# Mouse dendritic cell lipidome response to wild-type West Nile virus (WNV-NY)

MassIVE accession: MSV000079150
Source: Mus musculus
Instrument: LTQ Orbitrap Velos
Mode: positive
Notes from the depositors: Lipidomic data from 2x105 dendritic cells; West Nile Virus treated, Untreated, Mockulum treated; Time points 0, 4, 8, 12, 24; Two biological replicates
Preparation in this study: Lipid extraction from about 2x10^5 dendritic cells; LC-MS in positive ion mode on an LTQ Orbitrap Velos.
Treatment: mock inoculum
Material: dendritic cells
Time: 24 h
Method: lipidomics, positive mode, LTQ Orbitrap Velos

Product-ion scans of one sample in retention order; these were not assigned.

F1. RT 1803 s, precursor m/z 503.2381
377.130	100
433.177	97
447.187	27
459.303	2
485.363	4

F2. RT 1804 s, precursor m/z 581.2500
147.119	13
189.166	3
239.050	11
295.113	6
337.028	56
393.091	71
469.123	28
525.186	98
581.250	100

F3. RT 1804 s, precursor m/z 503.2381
377.116	100
433.146	97
447.182	27
459.284	2
485.416	3

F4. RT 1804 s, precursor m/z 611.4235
221.087	3
239.097	3
285.012	3
299.067	3
355.074	9
356.075	11
443.182	12
499.245	100
555.309	22

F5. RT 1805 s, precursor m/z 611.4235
355.171	10
356.077	12
499.369	9
538.379	3
555.337	100
556.197	2
593.669	2

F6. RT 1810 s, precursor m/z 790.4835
121.104	5
135.082	12
149.099	8
163.149	5
165.093	8
167.073	4
181.125	6
184.074	14
191.145	100
223.135	16

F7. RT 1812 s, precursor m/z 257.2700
57.069	5
74.100	8
88.085	94
102.110	100
111.134	8
114.121	9
116.125	47
130.161	11
144.163	18
195.203	6

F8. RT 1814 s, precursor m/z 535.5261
245.186	4
256.306	19
263.240	9
280.286	100
281.152	6
503.180	5
517.577	3
519.186	11
526.816	4

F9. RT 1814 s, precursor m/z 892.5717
133.088	5
256.266	17
283.266	33
284.269	27
285.273	10
393.090	7
525.187	16
581.249	100
637.312	38
892.579	5

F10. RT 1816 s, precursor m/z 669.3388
117.011	15
175.017	8
181.028	25
313.123	11
321.033	12
331.134	100
369.187	43
377.096	44
387.198	39
433.159	68

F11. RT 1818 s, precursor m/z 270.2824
158.140	100
195.230	4
196.240	2
198.189	6
214.257	3
215.206	83
216.266	41
252.235	16
253.240	5

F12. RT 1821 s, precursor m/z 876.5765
565.333	3
575.805	4
576.616	3
577.572	24
578.717	3
603.568	11
605.711	5
621.339	100
622.240	2
859.667	5

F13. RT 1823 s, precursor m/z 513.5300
256.269	53
257.265	100
258.231	53
258.896	3

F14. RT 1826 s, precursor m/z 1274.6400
525.228	18
526.261	13
581.253	42
582.325	48
637.322	100
638.296	87
669.267	3
1146.045	3
1188.935	4
1256.566	3

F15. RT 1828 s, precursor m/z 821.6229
256.220	10
521.367	13
522.543	16
524.527	15
547.478	9
548.502	18
549.532	46
550.533	100
576.565	14
804.727	9

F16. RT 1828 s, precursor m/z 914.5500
509.251	43
531.926	39
621.250	46
630.675	54
659.204	52
708.531	59
728.938	49
806.002	100
893.332	67
896.698	88

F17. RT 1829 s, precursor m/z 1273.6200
525.342	17
581.244	45
637.316	100

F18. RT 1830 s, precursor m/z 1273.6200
525.153	18
581.251	51
637.306	100

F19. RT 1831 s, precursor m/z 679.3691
184.077	54
318.388	19
423.218	24
424.230	18
461.182	70
619.550	19
621.370	100
637.566	20
661.661	66
662.518	56

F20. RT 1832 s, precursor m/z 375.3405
263.144	3
315.206	1
319.083	52
320.043	2
347.317	1
357.307	10
358.354	3
359.313	15
375.342	100

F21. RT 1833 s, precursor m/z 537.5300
256.261	40
257.242	10
280.238	21
281.246	59
282.231	100
410.355	92
504.182	12
519.606	20
520.265	24
521.164	15

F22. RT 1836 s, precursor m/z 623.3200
336.197	10
378.100	10
417.217	40
433.198	49
434.188	84
435.189	22
510.273	32
511.214	34
566.303	39
567.308	100

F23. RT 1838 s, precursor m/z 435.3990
109.098	2
154.102	44
171.116	100
400.329	3
417.457	8
418.378	76
418.997	3

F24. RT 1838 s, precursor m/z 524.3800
141.072	2
227.050	3
239.050	24
283.113	4
295.114	4
337.028	6
393.092	4
413.061	6
469.124	100
470.127	14

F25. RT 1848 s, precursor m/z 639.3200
331.134	13
387.198	11
394.093	7
395.097	6
433.159	21
526.189	11
527.192	27
582.252	21
583.255	100
639.319	23

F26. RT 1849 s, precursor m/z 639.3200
387.194	3
433.174	10
526.217	3
527.198	3
581.357	8
582.312	74
583.240	100
583.976	4

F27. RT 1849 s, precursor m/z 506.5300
108.046	3
208.015	13
209.018	3
225.059	3
243.069	12
282.281	3
431.123	3
447.292	12
448.294	3
451.091	100

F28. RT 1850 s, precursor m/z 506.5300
182.021	5
225.082	7
447.355	36
448.272	16
450.341	5
451.134	100
462.298	22
463.288	26
488.444	25
489.465	37

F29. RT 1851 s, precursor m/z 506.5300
225.132	7
324.308	7
447.320	47
448.337	15
451.111	100
461.457	10
462.320	29
463.286	29
488.481	21
489.406	47

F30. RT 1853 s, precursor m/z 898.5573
337.281	3
599.623	32
601.541	33
603.567	7
643.315	100
712.056	3
863.799	10
880.498	5
881.825	68
889.133	6

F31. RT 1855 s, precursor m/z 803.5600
133.087	22
134.091	4
177.114	6
283.266	100
284.270	74
327.292	2

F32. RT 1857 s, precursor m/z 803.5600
219.202	8
220.179	6
283.251	38
284.260	27
415.302	2
416.319	3
784.967	2
785.826	18
786.632	100
787.565	2

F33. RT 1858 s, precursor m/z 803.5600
219.159	9
220.156	7
221.181	2
283.253	37
284.226	31
415.383	3
416.417	3
785.715	18
786.616	100

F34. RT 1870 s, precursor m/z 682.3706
393.089	4
525.184	19
581.249	100
637.312	61

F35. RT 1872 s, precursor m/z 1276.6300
525.248	12
526.349	18
581.262	30
582.259	56
583.260	31
584.286	11
637.343	54
638.355	91
639.336	100
640.374	38

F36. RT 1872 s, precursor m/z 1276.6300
525.352	8
526.272	12
581.320	29
582.313	42
583.394	35
584.291	11
637.311	45
638.312	94
639.400	100
640.345	43

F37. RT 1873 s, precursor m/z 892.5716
230.000	2
256.266	14
358.789	2
393.088	3
525.184	20
526.169	3
581.249	100
582.244	2
637.314	42

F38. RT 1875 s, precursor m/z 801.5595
219.177	100
311.299	19
312.301	19
430.183	6
469.110	10
525.168	15
526.175	7
530.195	5
637.293	7
736.247	6

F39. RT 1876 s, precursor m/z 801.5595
203.056	6
219.088	100
311.366	7
312.290	3
560.257	4
728.463	11
783.767	10
784.509	30

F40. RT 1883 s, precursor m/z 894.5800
582.459	4
583.297	4
637.351	25
638.357	90
639.363	100
640.071	2

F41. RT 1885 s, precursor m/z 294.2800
182.152	30
184.215	17
196.233	20
210.244	26
238.178	16
245.308	16
259.235	65
265.220	95
276.286	17
277.207	100

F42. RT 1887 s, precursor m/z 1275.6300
469.164	5
525.171	16
526.276	18
527.215	8
581.306	48
582.255	47
583.271	23
637.301	59
638.356	100
639.342	86

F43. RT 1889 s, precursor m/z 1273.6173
469.155	2
525.220	13
581.289	36
637.321	100
638.042	4

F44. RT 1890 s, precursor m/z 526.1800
227.050	4
239.050	30
240.054	5
283.113	4
295.114	4
337.028	9
393.092	4
413.061	6
469.124	100
470.128	34

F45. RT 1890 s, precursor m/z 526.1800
239.228	4
413.273	5
469.267	100
470.022	28

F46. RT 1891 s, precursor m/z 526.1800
239.269	5
413.307	5
469.317	100
470.051	35

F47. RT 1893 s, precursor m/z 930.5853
133.088	22
147.075	7
311.298	100
317.887	6
337.404	6
525.165	18
526.153	11
551.753	6
642.380	5
853.968	6

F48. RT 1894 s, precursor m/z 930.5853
309.156	8
311.262	100
312.233	4
355.351	7
362.908	6
637.354	21
649.379	7
663.666	5
714.562	6
874.663	5

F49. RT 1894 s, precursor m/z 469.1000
141.072	11
159.083	10
169.079	6
175.018	3
227.050	12
239.050	42
240.054	4
283.114	4
413.061	100
414.064	14

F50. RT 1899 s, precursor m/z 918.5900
117.056	42
236.810	6
239.045	6
283.266	100
413.047	8
525.162	11
581.234	6
600.317	7
721.219	6
850.973	6

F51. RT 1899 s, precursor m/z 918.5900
283.276	11
581.388	4
599.833	3
600.644	3
637.352	100
638.273	14
639.401	8
901.827	4

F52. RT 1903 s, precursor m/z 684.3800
283.266	59
355.075	7
359.033	7
429.094	5
526.183	4
569.409	10
582.251	19
583.255	54
638.316	12
639.318	100

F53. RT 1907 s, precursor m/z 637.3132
337.027	5
393.091	14
469.122	3
525.186	32
581.250	100
637.313	19

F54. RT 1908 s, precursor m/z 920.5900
283.346	2
582.312	6
583.354	4
637.403	32
638.355	91
639.381	100
640.363	3
862.549	2
903.891	6

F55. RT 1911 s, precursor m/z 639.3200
338.031	3
393.092	5
394.094	9
395.096	7
526.189	13
527.193	24
581.247	2
582.253	32
583.256	100
639.319	20

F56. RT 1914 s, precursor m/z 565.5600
265.333	4
271.220	4
282.305	50
283.279	100
284.285	53
309.374	4
335.243	9
453.169	3
509.219	46
547.509	4

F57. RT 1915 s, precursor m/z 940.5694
429.349	15
620.449	9
621.602	14
623.309	14
659.366	100
664.760	12
832.898	13
850.482	9
905.701	13
934.262	22

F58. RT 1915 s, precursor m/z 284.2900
164.187	3
200.234	3
213.246	3
227.260	3
247.265	8
248.292	15
249.254	51
266.301	23
267.283	100
267.892	3

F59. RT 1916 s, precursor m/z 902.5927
283.313	79
311.311	28
603.590	100
604.684	11
621.368	36
762.006	12
846.449	12
850.231	9
858.784	8
885.958	47

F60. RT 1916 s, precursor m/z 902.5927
283.304	48
547.378	5
603.570	100
604.721	7
621.352	29
660.459	7
742.673	6
811.353	7
867.638	5
872.378	7

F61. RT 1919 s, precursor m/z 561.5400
431.396	17
487.244	17
505.193	21
515.431	22
516.785	20
526.430	18
531.282	18
543.425	81
544.766	100
552.085	18

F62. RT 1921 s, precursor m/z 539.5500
256.237	34
257.208	37
258.173	25
282.221	53
283.247	100
284.226	54
398.208	38
398.916	34
521.423	21
522.227	17

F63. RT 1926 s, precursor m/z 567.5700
282.301	30
284.312	83
285.333	100
453.434	17
511.221	16
529.430	37
531.437	18
539.282	16
549.435	44
550.457	24

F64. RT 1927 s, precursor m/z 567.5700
282.270	33
283.310	70
284.313	100
286.337	20
510.743	27
511.345	71
529.258	27
531.385	18
549.481	63
550.444	31

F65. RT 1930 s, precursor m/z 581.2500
147.119	9
189.166	3
239.050	8
295.113	4
337.028	42
393.091	58
469.123	22
525.186	90
581.250	100

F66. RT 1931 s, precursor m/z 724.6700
361.345	9
364.281	9
378.949	6
442.769	12
443.415	17
583.438	100
584.113	24
666.655	6
683.309	6
706.674	6

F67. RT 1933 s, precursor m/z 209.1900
95.041	7
97.105	5
109.078	8
111.130	12
121.067	7
125.120	5
135.060	11
149.129	5
153.143	4
191.143	100

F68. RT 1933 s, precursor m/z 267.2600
111.143	9
122.128	3
126.130	5
137.167	4
150.150	5
151.153	7
153.143	4
192.109	6
193.197	3
249.274	100

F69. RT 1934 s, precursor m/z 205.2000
95.120	15
107.067	32
109.069	27
121.064	78
123.122	35
125.149	2
135.090	100
149.101	98
163.105	44
177.126	10

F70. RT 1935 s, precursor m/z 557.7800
313.120	100
416.678	11
499.540	7
501.188	66
522.669	31
523.590	17
526.437	9
539.425	54
540.507	60
548.702	12

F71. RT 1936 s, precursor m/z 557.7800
243.238	8
313.099	90
467.284	8
501.258	56
505.734	11
513.412	8
523.650	12
529.426	8
540.606	100
548.486	10

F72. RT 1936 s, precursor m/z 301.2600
161.120	2
170.125	2
301.256	100

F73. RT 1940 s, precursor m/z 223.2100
81.072	4
97.136	5
109.102	11
111.124	6
121.094	6
123.167	10
135.142	10
149.091	13
163.093	5
205.195	100

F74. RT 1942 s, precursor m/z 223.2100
95.056	5
109.132	9
111.081	5
121.149	5
123.047	11
125.132	4
135.120	8
149.078	11
153.135	4
205.167	100

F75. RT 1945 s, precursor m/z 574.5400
293.267	47
293.769	2
302.273	20
311.278	2
433.905	100
434.406	7
442.910	17

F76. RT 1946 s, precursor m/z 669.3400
181.028	3
245.097	2
283.112	4
313.123	9
339.176	2
369.187	51
557.212	25
613.276	96
669.339	100

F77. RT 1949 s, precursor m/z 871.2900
311.367	90
552.737	100
589.528	43
701.475	39
728.380	53
730.830	53
735.801	44
778.113	43
843.213	36
853.324	57

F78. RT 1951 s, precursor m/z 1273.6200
469.187	5
525.290	14
581.237	37
637.337	100

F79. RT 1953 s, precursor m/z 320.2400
175.072	21
181.131	12
248.304	24
263.083	41
264.037	95
276.257	20
278.094	11
302.269	100
303.249	39
315.110	12

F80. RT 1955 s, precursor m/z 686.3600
357.099	21
429.230	78
430.179	35
431.137	49
496.387	28
545.889	42
630.453	46
651.032	27
668.524	47
669.582	100

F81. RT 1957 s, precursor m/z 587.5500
306.169	30
361.254	25
370.223	59
446.653	100
447.545	54
551.583	25
569.316	60
570.362	80
571.928	27
576.474	43

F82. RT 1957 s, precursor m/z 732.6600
184.075	100
252.270	5
264.272	62
282.284	5
390.377	12
391.221	11
392.393	6
408.389	16
451.243	21
672.403	4

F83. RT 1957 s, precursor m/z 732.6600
184.031	20
264.242	54
390.408	31
408.425	36
451.229	53
570.539	7
591.948	100
672.669	7
676.532	7
715.632	9

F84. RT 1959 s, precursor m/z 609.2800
193.057	3
229.129	3
257.081	17
271.196	4
297.177	3
353.156	18
361.110	9
417.190	3
553.237	100
591.557	3

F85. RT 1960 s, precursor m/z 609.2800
147.092	3
193.071	4
229.032	3
257.060	14
271.312	5
297.116	4
353.168	18
361.095	10
553.226	100
553.894	3

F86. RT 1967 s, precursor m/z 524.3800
184.004	12
239.057	4
413.094	2
469.133	100
506.357	47

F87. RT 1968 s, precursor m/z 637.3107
337.027	5
393.091	13
469.122	3
525.186	31
581.250	100
637.312	16

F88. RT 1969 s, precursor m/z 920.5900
282.250	2
581.431	3
582.414	5
583.304	4
637.352	28
638.359	97
639.328	100

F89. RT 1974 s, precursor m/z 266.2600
81.059	8
83.105	7
95.110	9
97.130	9
109.066	9
111.135	8
135.070	7
149.177	9
247.232	50
248.239	100

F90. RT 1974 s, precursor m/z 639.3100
337.027	6
338.030	4
393.090	8
394.094	13
395.096	11
526.189	16
527.192	33
582.251	21
583.255	100
639.317	11

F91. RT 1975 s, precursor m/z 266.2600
81.090	7
97.132	9
109.148	10
111.147	10
123.088	6
135.155	7
149.156	8
151.172	6
247.241	50
248.272	100

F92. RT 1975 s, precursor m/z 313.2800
81.076	23
83.111	23
95.113	26
97.108	16
109.100	26
123.106	20
137.120	15
221.230	12
239.206	74
257.256	100

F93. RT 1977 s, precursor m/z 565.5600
248.221	3
266.209	3
267.260	2
282.255	61
283.278	100
284.263	52

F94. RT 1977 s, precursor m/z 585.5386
221.211	17
333.395	7
444.487	100
451.198	8
481.432	11
529.405	28
566.086	7
567.407	22
568.498	11
576.791	17

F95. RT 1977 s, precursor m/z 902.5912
413.188	14
585.374	24
601.754	24
603.694	56
604.627	100
606.614	22
621.415	83
622.494	86
696.306	14
887.053	37

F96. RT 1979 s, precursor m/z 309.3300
123.119	10
247.250	16
263.269	19
266.980	12
273.158	13
277.100	11
282.302	59
283.268	18
291.210	100
292.140	18

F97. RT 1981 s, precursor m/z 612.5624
181.028	24
219.177	18
283.112	24
313.124	65
357.072	18
369.187	100
499.244	18
500.249	71
556.312	22
557.213	70

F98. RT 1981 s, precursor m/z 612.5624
355.132	9
357.051	13
369.139	18
394.293	14
471.215	33
472.028	8
555.455	9
556.329	57
557.226	100
594.696	6

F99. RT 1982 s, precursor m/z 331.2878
98.985	9
106.964	6
106.970	5
108.046	33
127.144	6
171.083	7
175.017	100
190.200	6
267.831	8

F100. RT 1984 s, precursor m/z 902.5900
577.746	6
601.599	9
603.607	56
605.708	14
621.484	100
802.935	22
867.463	9
874.340	7
885.977	18
894.020	13
